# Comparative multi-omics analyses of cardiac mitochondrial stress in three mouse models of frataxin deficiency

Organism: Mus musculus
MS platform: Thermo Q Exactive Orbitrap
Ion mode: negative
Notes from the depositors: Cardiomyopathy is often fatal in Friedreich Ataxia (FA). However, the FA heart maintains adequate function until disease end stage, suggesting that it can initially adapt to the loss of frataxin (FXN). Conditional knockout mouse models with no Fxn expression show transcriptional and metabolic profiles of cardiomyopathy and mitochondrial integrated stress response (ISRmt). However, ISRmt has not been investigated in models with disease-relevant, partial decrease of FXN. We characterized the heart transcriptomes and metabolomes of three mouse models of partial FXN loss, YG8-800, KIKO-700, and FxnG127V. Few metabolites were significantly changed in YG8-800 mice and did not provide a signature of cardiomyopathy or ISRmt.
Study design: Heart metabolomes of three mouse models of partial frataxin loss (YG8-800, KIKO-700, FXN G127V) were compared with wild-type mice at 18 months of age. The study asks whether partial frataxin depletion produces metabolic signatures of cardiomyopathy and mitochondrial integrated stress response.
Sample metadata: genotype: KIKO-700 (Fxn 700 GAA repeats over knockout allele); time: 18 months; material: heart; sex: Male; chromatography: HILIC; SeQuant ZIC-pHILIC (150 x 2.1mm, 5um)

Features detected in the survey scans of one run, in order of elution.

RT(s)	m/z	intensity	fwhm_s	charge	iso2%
588	130.023	5.9e4	27	-	-
588	163.061	4.4e4	16	-	-
588	192.051	3.5e4	10	-	-
588	308.099	2.9e4	21	-	-
588	369.110	2.9e4	9	-	-
588	291.027	2.3e4	76	-	-
588	540.216	2.2e4	11	-	-
588	119.039	2.1e4	14	-	-
588	245.043	2.0e4	32	-	-
588	177.048	1.6e4	10	-	-
588	253.086	1.4e4	7	-	-
588	191.010	1.3e4	18	-	-
589	419.178	5.3e4	11	-	-
589	545.253	4.6e4	12	-	-
589	154.026	4.0e4	54	-	-
589	203.104	3.7e4	9	-	-
589	211.084	3.6e4	9	-	-
589	141.056	3.1e4	113	-	-
589	343.122	2.8e4	21	-	-
589	293.068	2.2e4	9	-	-
589	228.039	2.2e4	24	-	-
589	198.088	1.9e4	7	-	-
589	780.372	1.8e4	10	-	-
589	125.900	1.8e4	6	-	-
589	89.033	1.7e4	11	-	-
589	188.056	1.6e4	12	-	-
589	138.028	1.5e4	8	-	-
589	179.064	1.3e4	5	-	-
590	211.040	6.5e4	12	-	-
590	292.072	6.0e4	15	-	-
590	430.147	5.3e4	25	-	-
590	253.035	4.9e4	16	-	-
590	676.321	4.1e4	23	-	-
590	414.170	4.0e4	24	-	-
590	692.285	3.0e4	6	-	-
590	302.101	2.3e4	11	-	-
590	294.083	1.7e4	24	-	-
592	649.303	4.5e4	15	-	-
592	321.130	3.0e4	11	-	-
592	341.150	2.7e4	25	-	-
592	177.032	2.2e4	116	-	-
592	88.031	2.0e4	5	-	-
593	143.046	4.7e4	17	-	-
593	285.083	4.4e4	15	-	-
593	121.041	1.8e4	58	-	-
594	165.040	8.8e4	14	-	-
594	586.095	5.5e4	16	-	-
594	141.980	4.4e4	11	-	-
594	159.030	4.1e4	30	-	-
594	180.041	3.6e4	33	-	-
594	234.098	2.6e4	92	-	-
594	518.234	2.3e4	10	-	-
594	656.344	2.1e4	11	-	-
594	227.202	1.9e4	66	-	-
594	212.023	1.8e4	5	-	-
594	166.026	1.7e4	8	-	-
595	302.055	1.4e5	12	-	-
595	208.040	1.3e5	13	-	-
595	130.100	1.2e5	17	-	-
595	288.051	1.1e5	28	-	-
595	206.030	1.0e5	23	-	-
595	189.088	1.0e5	13	-	-
595	103.004	8.2e4	40	-	-
595	88.018	7.5e4	5	-	-
595	130.070	6.9e4	14	-	-
595	272.074	5.1e4	24	-	-
595	299.105	3.8e4	18	-	-
595	189.040	3.6e4	14	-	-
595	130.073	3.3e4	11	-	-
595	88.032	2.8e4	4	-	-
595	130.266	2.1e4	11	-	-
595	133.041	1.7e4	46	-	-
596	130.069	1.2e5	16	-	-
596	311.110	8.5e4	18	-	-
596	262.128	5.0e4	13	-	-
596	161.057	2.9e4	8	-	-
596	410.563	2.5e4	18	-	-
596	265.104	2.4e4	8	-	-
596	157.025	2.3e4	76	-	-
596	87.927	2.1e4	10	-	-
596	137.010	2.1e4	77	-	-
598	168.036	1.0e5	18	-	-
598	190.072	7.0e4	13	-	-
598	359.100	6.0e4	21	-	-
598	559.246	3.9e4	23	-	-
598	115.076	3.4e4	129	-	-
598	132.038	2.1e4	27	-	-
598	154.999	1.3e4	19	-	-
599	228.064	1.4e5	13	-	-
599	297.108	1.3e5	19	-	-
599	916.477	8.6e4	17	1	-
599	154.026	4.9e4	30	-	-
599	150.042	2.9e4	12	-	-
599	213.015	1.9e4	10	-	-
600	690.316	5.9e4	23	-	-
600	299.087	3.2e4	27	-	-
600	220.094	3.0e4	16	-	-
600	181.025	2.4e4	44	-	-
600	122.072	2.1e4	11	-	-
601	118.046	6.1e4	10	-	-
